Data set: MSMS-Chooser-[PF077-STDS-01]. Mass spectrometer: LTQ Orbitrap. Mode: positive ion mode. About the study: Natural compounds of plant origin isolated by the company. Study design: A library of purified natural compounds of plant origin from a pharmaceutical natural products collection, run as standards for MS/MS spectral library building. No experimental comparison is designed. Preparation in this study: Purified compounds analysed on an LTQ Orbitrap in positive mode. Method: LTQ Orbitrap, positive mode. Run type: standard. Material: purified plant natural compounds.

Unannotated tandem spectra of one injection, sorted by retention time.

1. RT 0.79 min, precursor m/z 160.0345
strong (>30%): 79.022 80.025 81.017 82.021
medium (5-30%): 80.021
weak (<5%): 63.007 63.998 65.994 66.997 118.001

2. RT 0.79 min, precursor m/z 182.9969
strong (>30%): 62.019 79.022 113.988 115.981 122.994 143.990 145.983 166.966
medium (5-30%): 61.011 62.990 98.984 102.999 105.037 123.991 124.987 135.001 136.978 148.956 149.954 152.995 165.003 167.965

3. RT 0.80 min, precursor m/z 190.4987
strong (>30%): 79.022 179.954
medium (5-30%): 61.011 62.019 113.108
weak (<5%): 56.073 60.959 63.027 63.998 130.021 149.997 162.951 163.959 180.956

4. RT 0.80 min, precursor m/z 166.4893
strong (>30%): 62.991 78.014 79.022
medium (5-30%): 61.011 62.019 81.018 114.986 122.994 123.991 124.990 132.961 134.920 134.956 143.990 144.988 145.986 148.956 150.951 150.971 152.967 153.959
weak (<5%): 154.993

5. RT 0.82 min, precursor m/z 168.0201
strong (>30%): 62.991 78.014 79.022 150.951
medium (5-30%): 61.011 62.019 80.010 108.016 123.991 134.956 138.018 144.988 145.986 152.967
weak (<5%): 64.986 72.938 90.948 114.986 124.989 131.007 134.920 152.931

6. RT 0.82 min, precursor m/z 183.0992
strong (>30%): 62.019 79.022 115.981 123.991 144.988 168.961
medium (5-30%): 61.011 113.989 114.986 122.994 134.920 135.001 136.977 143.990 145.983 148.956 149.954 150.951 153.993 166.966 183.099
weak (<5%): 152.995

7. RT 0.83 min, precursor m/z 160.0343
strong (>30%): 79.022 80.025 81.017 82.021
medium (5-30%): 80.021
weak (<5%): 61.011 63.007 63.998 64.998 65.002 65.994 118.001

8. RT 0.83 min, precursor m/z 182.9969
strong (>30%): 79.022 115.981 122.994 143.990 145.983 166.967
medium (5-30%): 62.019 95.050 98.984 102.999 105.037 106.976 113.964 113.989 124.986 135.001 136.978 148.956 149.954 152.996 165.003 167.965

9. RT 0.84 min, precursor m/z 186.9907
strong (>30%): 62.991 78.014 79.022 126.987 156.989
medium (5-30%): 61.011 62.019 80.010 81.018 125.989 135.993 146.986 147.984 150.952 154.947 155.955 155.991 157.952 158.953 172.958
weak (<5%): 59.931 156.944

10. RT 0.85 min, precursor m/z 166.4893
strong (>30%): 62.991 78.014 79.022
medium (5-30%): 61.011 62.019 64.015 81.018 113.989 114.986 115.984 122.994 123.991 124.991 132.961 143.990 144.988 145.986 148.956 150.951 150.971 153.959 154.993

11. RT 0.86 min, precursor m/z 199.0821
strong (>30%): 65.006 121.068
medium (5-30%): 57.071 79.022
weak (<5%): 61.011 62.936 74.097 115.904 118.002

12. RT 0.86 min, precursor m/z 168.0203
strong (>30%): 62.991 78.014 79.022 150.951
medium (5-30%): 61.011 62.019 80.010 108.017 114.986 123.991 134.956 138.018 144.988 145.986 152.967
weak (<5%): 64.986 72.938 90.948 124.989 131.007 134.920 136.952

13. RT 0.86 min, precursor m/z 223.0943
strong (>30%): 62.019 223.094
medium (5-30%): 55.935 61.011 71.930 72.938 79.022 90.948 92.969 149.023 150.951 151.959 154.048 154.947 161.003 179.954 180.986 196.957

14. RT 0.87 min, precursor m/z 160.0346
strong (>30%): 79.022 80.025 81.018 82.021
medium (5-30%): 80.021
weak (<5%): 61.011 62.015 63.007 63.998 65.994 118.001

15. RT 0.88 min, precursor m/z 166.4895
strong (>30%): 62.991 78.014 79.022 124.991
medium (5-30%): 61.011 62.019 81.017 115.984 122.994 123.992 132.961 134.920 134.956 143.990 144.988 145.986 148.956 150.951 150.971 152.967 153.959 154.993

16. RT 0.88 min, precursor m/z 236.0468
strong (>30%): 79.022
medium (5-30%): 116.005 152.989 158.155 165.141 167.037 176.042 206.045 211.064 213.042
weak (<5%): 91.982 111.953 134.979

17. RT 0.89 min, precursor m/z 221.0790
strong (>30%): 161.003
medium (5-30%): 61.011 79.022 101.003 143.051 150.951 159.007 205.982 221.078
weak (<5%): 127.108

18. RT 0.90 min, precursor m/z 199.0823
strong (>30%): 57.071 121.068
medium (5-30%): 65.006
weak (<5%): 79.022 181.086

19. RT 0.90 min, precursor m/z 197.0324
strong (>30%): 116.005 137.029 167.031
medium (5-30%): 56.966 57.071 79.022 107.000 117.003 125.011 137.002 146.007 146.034 158.025 180.967
weak (<5%): 86.004 97.995 102.953 128.024 134.979 147.005 152.989 168.962

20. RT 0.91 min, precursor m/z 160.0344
strong (>30%): 79.022 80.025 81.017 82.021
medium (5-30%): 80.021
weak (<5%): 61.011 63.007 63.998 65.994 66.997 118.001

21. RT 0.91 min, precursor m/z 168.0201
strong (>30%): 62.991 78.014 79.022 150.951
medium (5-30%): 61.011 62.019 80.010 108.016 114.986 123.991 134.956 138.018 144.988 145.986 152.967
weak (<5%): 64.986 72.938 90.948 124.989 131.007 134.920 152.948

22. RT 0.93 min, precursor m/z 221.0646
strong (>30%): 143.050 161.002
medium (5-30%): 61.011 63.007 79.022 101.003 143.888 159.007 193.963 205.982 214.141
weak (<5%): 122.917 137.955

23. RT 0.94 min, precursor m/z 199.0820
strong (>30%): 57.071 121.068
medium (5-30%): 65.006
weak (<5%): 79.022

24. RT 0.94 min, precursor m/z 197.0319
strong (>30%): 116.005 146.007
medium (5-30%): 57.071 79.022 107.000 117.003 125.010 128.023 137.001 137.029 146.033 147.005 158.025 167.030 180.966
weak (<5%): 56.965 61.011 76.999 86.004 134.956 134.978 150.951

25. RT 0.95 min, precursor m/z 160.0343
strong (>30%): 79.022 80.025 81.017 82.021
medium (5-30%): 80.021
weak (<5%): 61.011 62.015 63.007 63.998 64.010 64.998 65.001 65.994 116.005 118.002

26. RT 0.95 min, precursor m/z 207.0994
strong (>30%): 62.990 78.014 79.021 144.988 178.946 196.956 207.099
medium (5-30%): 61.011 62.019 80.010 123.991 134.956 145.986 150.951 152.966 153.993 155.991 168.961 198.951
weak (<5%): 73.065 124.990

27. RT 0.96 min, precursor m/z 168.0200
strong (>30%): 62.991 78.014 79.022 150.951
medium (5-30%): 61.011 62.019 80.010 108.017 114.986 123.991 134.956 138.018 144.988 145.986 152.967
weak (<5%): 64.986 72.938 81.018 90.948 124.990 134.920 152.931

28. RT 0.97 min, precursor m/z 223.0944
strong (>30%): 62.019 223.094
medium (5-30%): 61.011 71.930 72.938 79.022 84.960 104.879 134.957 150.951 151.959 152.968 154.947 161.002 172.958 179.954 196.956

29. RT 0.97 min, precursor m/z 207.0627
strong (>30%): 62.991 78.014 79.022 144.988 178.946 196.957
medium (5-30%): 61.011 73.065 79.018 80.010 123.992 134.956 145.986 150.951 152.967 153.993 155.992 168.961 207.063
weak (<5%): 62.019 78.898 114.986

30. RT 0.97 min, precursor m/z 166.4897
strong (>30%): 62.991 78.014 79.022
medium (5-30%): 61.011 62.019 81.018 107.086 114.986 115.984 123.991 124.991 132.961 134.956 143.990 144.988 145.986 148.956 150.951 150.971 152.966 153.959 154.993
